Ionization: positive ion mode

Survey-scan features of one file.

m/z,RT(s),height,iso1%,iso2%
267.029,115,5.8e3,-,-
992.295,115,4.1e3,90,-
263.071,115,3.8e3,19,-
91.053,115,2.5e3,-,-
234.059,115,2.5e3,-,-
290.087,115,2.1e3,-,-
443.104,115,2.5e3,-,-
258.130,116,4.1e3,12,-
320.096,116,1.0e4,12,-
336.069,116,3.3e3,-,-
216.086,117,2.2e3,-,-
301.072,117,2.1e3,-,-
188.057,118,2.3e3,-,-
240.102,118,3.5e3,22,-
339.068,118,2.2e3,23,-
488.233,118,4.6e3,26,-
173.078,118,2.7e3,-,-
262.083,118,2.6e3,-,-
259.974,118,2.1e3,-,-
255.000,119,3.3e3,-,-
256.174,119,2.8e3,-,-
189.053,119,2.0e3,-,-
230.889,120,2.8e3,-,-
279.907,120,2.0e3,-,-
256.951,120,2.2e3,-,-
241.999,121,2.9e3,-,-
307.934,121,2.1e3,-,-
280.097,121,1.1e4,-,-
231.908,121,8.5e3,-,-
350.835,121,7.6e3,-,-
77.039,121,6.7e3,-,-
491.827,121,6.2e3,-,-
368.847,121,6.1e3,-,-
100.111,121,5.2e3,-,-
458.862,121,4.0e3,-,-
464.808,121,3.8e3,-,-
427.999,121,3.4e3,-,-
228.934,121,3.0e3,-,-
101.950,121,2.9e3,-,-
229.140,121,2.6e3,-,-
